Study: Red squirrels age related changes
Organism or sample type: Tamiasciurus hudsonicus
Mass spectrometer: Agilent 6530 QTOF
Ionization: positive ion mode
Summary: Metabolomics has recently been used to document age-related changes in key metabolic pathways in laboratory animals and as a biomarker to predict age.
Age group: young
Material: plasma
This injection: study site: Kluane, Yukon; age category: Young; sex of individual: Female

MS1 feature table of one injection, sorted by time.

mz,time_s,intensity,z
131.932,45,2.2e3,-
247.042,46,2.2e3,-
142.964,47,3.1e3,-
102.014,49,2.3e3,-
158.962,49,2.6e3,-
172.976,50,9.7e3,-
84.960,50,3.5e3,-
126.973,50,3.3e3,-
158.003,51,4.3e3,-
143.037,51,2.5e3,-
254.125,53,3.0e3,-
276.105,54,3.2e3,-
174.035,54,2.8e3,-
170.013,55,3.4e3,-
140.988,55,3.3e3,-
203.050,55,2.7e3,-
139.050,56,5.2e3,-
152.061,56,2.4e3,-
74.024,56,2.3e3,-
174.994,57,8.9e3,-
135.004,57,3.5e3,-
224.128,57,2.6e3,-
84.081,57,9.1e3,1
136.075,57,3.8e3,-
161.008,57,2.3e3,-
266.125,57,2.2e3,-
219.018,58,5.6e3,-
205.987,58,3.5e3,-
128.986,58,3.0e3,-
91.039,58,3.0e3,-
155.031,58,2.6e3,-
85.510,58,2.4e3,-
110.013,58,9.9e3,-
104.053,59,2.4e3,-
206.028,59,2.2e3,-
63.044,59,2.1e3,-
133.032,59,4.4e3,-
160.096,59,3.7e3,-
227.010,59,2.9e3,-
176.029,59,2.1e3,-
185.985,60,5.7e3,-
201.007,60,2.2e3,-
161.004,61,2.6e3,-
235.047,62,3.2e3,-
58.066,63,1.0e4,1
123.054,63,6.3e3,-
145.032,63,2.6e3,-
295.066,66,1.1e4,1
265.091,66,3.1e3,-
158.962,68,2.9e3,-
143.037,70,2.6e3,-
130.008,72,2.8e3,-
287.058,73,2.9e3,1
73.013,73,2.4e3,-
124.097,74,5.1e3,-
191.023,74,5.1e3,-
126.044,74,8.0e3,-
206.996,74,3.1e3,-
297.086,74,3.0e3,1
107.071,75,1.0e4,-
89.060,75,2.2e3,-
224.128,77,2.1e3,-
153.041,77,8.3e3,1
157.029,78,4.0e3,-
158.003,80,6.1e3,-
136.075,81,7.4e3,-
120.998,81,2.2e3,-
233.010,82,5.9e3,-
193.018,82,2.2e3,-
113.035,83,3.1e3,-
223.086,84,3.5e3,-
307.082,84,6.6e3,2
143.037,84,2.6e3,-
127.036,91,2.7e3,-
156.138,92,2.7e3,-
307.046,97,2.6e3,-
87.100,97,1.1e4,1
154.083,97,4.1e3,-
292.076,98,2.1e3,-
218.138,99,3.1e3,-
194.117,102,3.4e3,1
80.948,102,5.7e3,-
231.001,102,5.1e3,1
126.040,103,5.9e3,-
130.069,103,9.9e3,-
105.528,103,9.4e3,-
150.049,103,8.2e3,-
299.091,103,3.9e3,1
215.080,103,2.8e3,-
211.017,103,2.8e3,-
429.158,103,2.3e3,-
315.065,103,2.2e3,-
215.028,104,4.5e3,-
85.015,104,2.2e3,-
239.082,105,3.5e3,1
231.084,105,5.7e3,-
223.086,109,9.6e3,-
205.075,110,4.5e3,-
157.083,110,2.2e3,-
284.099,112,4.0e3,1
559.152,112,8.2e3,1
152.057,112,2.3e3,-
211.087,114,8.0e3,1
102.013,114,2.4e3,-
130.007,118,2.4e3,-
97.969,120,3.6e3,-
177.080,121,1.0e4,1
139.037,127,6.7e3,-
99.044,128,2.6e3,-
169.048,129,2.3e3,-
211.087,134,1.2e4,1
209.093,134,3.9e3,1
193.063,134,3.8e3,-
172.977,135,1.1e4,-
126.974,135,3.7e3,-
151.096,140,4.4e3,-
182.985,145,6.0e3,-
127.073,146,2.7e3,-
116.029,148,2.5e3,-
84.960,153,6.6e3,-
120.179,153,2.1e3,-
240.085,155,4.1e3,-
84.956,155,6.4e3,-
237.084,156,2.9e3,-
224.096,160,3.3e3,-
224.124,161,2.1e3,-
167.014,162,2.1e3,-
221.092,162,3.2e3,-
158.003,171,5.4e3,-
157.084,173,3.0e3,-
194.117,173,2.6e3,-
171.062,191,3.3e3,-
126.975,196,3.9e3,-
235.122,203,6.4e3,1
220.118,203,4.6e3,-
142.965,204,3.5e3,-
261.102,209,3.4e3,1
195.122,220,3.3e3,-
169.047,220,2.4e3,-
227.080,221,4.2e3,-
245.048,221,3.6e3,-
147.057,222,1.1e4,1
411.181,222,9.5e3,-
131.063,222,5.7e3,-
412.182,222,5.0e3,-
145.078,222,4.3e3,-
119.063,222,2.6e3,-
171.057,222,2.2e3,-
657.206,222,2.2e3,-
291.045,222,2.1e3,-
161.085,222,1.2e4,1
133.078,222,6.6e3,1
435.158,222,4.2e3,-
144.071,222,3.0e3,-
194.118,229,2.5e3,-
98.537,230,2.2e3,-
89.531,231,5.5e3,-
201.046,231,4.0e3,-
217.015,231,2.4e3,-
59.050,233,3.5e3,-
153.052,234,2.9e3,-
235.123,237,4.0e3,1
136.062,237,2.7e3,-
309.060,246,5.2e3,-
130.006,250,2.1e3,-
181.083,251,8.2e3,1
165.112,254,7.6e3,-
103.076,254,2.5e3,-
96.961,257,2.1e3,-
139.073,259,4.5e3,-
175.052,261,2.1e3,-
220.119,263,2.9e3,-
143.960,264,2.2e3,-
157.083,268,1.0e4,1
135.102,268,3.1e3,-
146.061,269,4.6e3,-
225.102,270,6.0e3,-
225.104,271,5.9e3,1
97.037,275,2.9e3,-
311.129,275,3.5e3,1
414.183,276,8.7e3,1
424.213,276,4.9e3,-
246.152,276,2.3e3,-
198.045,276,4.5e3,-
117.550,276,2.3e3,-
248.118,282,7.8e3,-
134.040,283,2.6e3,-
206.043,286,2.7e3,-
166.050,287,4.8e3,-
183.098,287,2.1e3,-
158.998,290,2.6e3,-
180.066,296,4.5e3,-
202.048,297,4.1e3,-
261.131,297,6.3e3,1
239.148,297,2.2e3,-
116.029,298,3.4e3,-
183.099,302,2.2e3,-
277.133,309,9.0e3,1
199.157,311,2.2e3,-
197.079,312,3.0e3,1
167.014,314,2.9e3,-
259.087,316,6.5e3,1
126.976,318,4.0e3,-
262.121,322,2.6e3,-
261.126,322,2.2e3,-
126.985,325,3.5e3,-
149.059,326,3.2e3,-
65.047,327,2.7e3,-
274.083,328,3.7e3,-
273.076,328,3.1e3,-
93.055,329,1.0e4,1
183.110,330,2.1e3,-
211.102,334,2.4e3,-
194.126,335,2.2e3,-
159.004,337,2.7e3,-
116.031,341,3.5e3,-
143.967,342,2.2e3,-
184.998,346,2.1e3,-
126.981,348,3.7e3,-
194.120,348,2.5e3,-
239.086,351,3.2e3,1
196.040,354,3.1e3,-
371.085,355,2.3e3,1
174.058,355,4.0e3,-
185.118,355,2.2e3,-
158.005,357,4.7e3,-
170.033,358,3.1e3,-
323.091,359,6.4e3,-
134.041,362,2.6e3,-
321.163,364,2.6e3,1
305.161,368,5.7e3,1
283.178,368,2.2e3,-
183.082,368,3.4e3,-
291.152,369,6.5e3,1
183.079,369,3.2e3,-
126.979,369,4.1e3,-
143.962,369,2.2e3,-
211.096,374,4.0e3,-
193.085,378,8.1e3,-
171.102,378,2.6e3,-
203.140,387,5.2e3,1
385.127,390,7.9e3,1
193.084,390,5.5e3,-
171.100,391,4.8e3,-
380.171,391,6.0e3,1
317.138,391,4.1e3,-
345.134,391,3.3e3,-
126.978,398,4.2e3,-
184.996,398,2.1e3,-
191.060,402,1.1e4,1
364.177,405,4.3e3,1
283.136,405,2.1e3,1
369.133,405,5.5e3,1
329.141,405,4.1e3,1
139.112,408,1.1e4,1
83.050,408,2.5e3,-
127.558,408,2.2e3,-
139.054,412,2.6e3,-
159.001,414,3.4e3,-
255.128,419,6.6e3,1
184.995,420,2.2e3,-
304.168,421,1.1e4,-
327.148,421,6.1e3,1
189.069,422,2.7e3,-
215.135,428,3.3e3,-
327.202,429,2.4e3,-
349.184,430,6.4e3,1
297.139,431,5.5e3,-
299.154,432,6.8e3,-
184.998,440,2.3e3,-
215.126,447,5.6e3,1
220.059,448,6.7e3,1
166.051,448,2.1e3,-
181.084,450,2.2e3,-
149.004,452,2.5e3,-
369.131,454,3.4e3,1
265.122,454,2.4e3,-
285.147,454,2.4e3,-
203.079,454,2.1e3,2
311.129,454,8.7e3,1
182.565,454,5.0e3,-
426.123,454,2.5e3,-
203.077,454,2.4e3,2
215.126,455,2.3e3,-
184.994,456,2.5e3,-
305.166,459,4.6e3,-
122.054,460,2.4e3,-
149.037,461,1.2e4,1
167.048,461,7.8e3,-
139.054,461,6.2e3,1
189.029,461,2.8e3,-
167.017,466,3.9e3,-
146.061,469,3.9e3,-
149.006,469,2.1e3,-
184.999,469,2.4e3,-
197.087,475,2.6e3,-
239.092,483,2.8e3,-
128.107,484,4.1e3,-
393.211,484,7.0e3,1
388.254,484,2.5e3,-
347.125,485,4.6e3,-
184.996,487,2.6e3,-
142.967,496,3.4e3,-
184.997,496,2.4e3,-
253.099,499,2.1e3,-
241.070,504,3.5e3,-
126.978,506,4.6e3,-
197.080,508,2.3e3,-
128.987,513,2.2e3,-
118.087,514,3.2e3,-
177.068,517,2.4e3,-
431.104,518,5.4e3,-
429.089,518,3.2e3,1
747.209,520,5.4e3,1
737.255,520,4.9e3,1
447.075,520,3.4e3,-
483.123,520,2.9e3,-
385.105,520,9.0e3,1
366.625,520,8.6e3,-
347.150,520,8.5e3,1
297.149,520,8.0e3,1
301.144,520,8.0e3,1
885.335,520,7.4e3,2
221.132,520,6.0e3,1
675.279,520,4.2e3,1
361.166,520,2.3e3,1
783.188,520,2.3e3,1
478.088,520,2.1e3,-
237.127,521,6.3e3,1
720.246,521,3.2e3,2
255.123,521,3.1e3,-
704.271,521,2.4e3,2
304.123,521,2.3e3,2
746.205,521,2.3e3,-
386.636,521,8.3e3,2
417.114,522,2.4e3,-
234.079,522,1.0e4,2
203.079,522,5.2e3,2
183.070,522,4.4e3,-
212.085,522,4.3e3,2
213.565,522,3.7e3,-
741.242,522,3.3e3,2
473.114,522,3.0e3,1
183.067,523,5.9e3,-
427.091,523,9.7e3,1
773.232,523,5.2e3,1
134.040,525,2.6e3,-
605.424,525,1.1e4,1
473.344,525,1.1e4,-
649.448,525,8.7e3,-
429.319,525,6.1e3,1
693.475,525,5.8e3,1
737.500,525,3.3e3,1
556.442,525,2.3e3,-
600.468,525,2.2e3,-
537.338,525,2.1e3,-
943.991,526,6.8e3,1
551.355,526,6.5e3,1
639.407,526,5.7e3,1
507.329,526,5.3e3,-
683.434,526,3.9e3,-
463.303,526,2.2e3,1
727.462,526,2.1e3,1
143.033,526,5.2e3,-
175.088,529,3.8e3,-
161.073,529,2.2e3,-
211.093,531,2.4e3,-
437.236,532,6.3e3,1
432.280,532,2.9e3,-
415.253,532,2.4e3,1
184.992,532,2.4e3,-
241.106,535,3.0e3,-
201.111,535,2.1e3,-
184.992,543,2.5e3,-
205.569,544,3.9e3,2
241.158,545,9.6e3,1
235.087,545,8.1e3,2
349.166,545,5.2e3,1
433.119,545,3.5e3,1
345.170,545,3.1e3,-
183.573,545,2.6e3,-
429.108,545,2.9e3,-
226.083,545,2.9e3,-
345.172,545,2.8e3,-
204.087,546,2.2e3,2
217.154,547,3.7e3,1
237.111,558,2.8e3,-
173.069,558,2.1e3,-
153.067,559,2.2e3,-
126.087,572,2.2e3,-
184.995,573,3.2e3,-
481.262,575,5.5e3,1
237.110,577,4.5e3,-
195.101,595,3.5e3,1
193.065,597,3.0e3,1
143.992,599,2.1e3,-
147.058,601,5.1e3,-
199.130,605,9.9e3,1
199.095,609,2.4e3,-
126.087,609,2.2e3,-
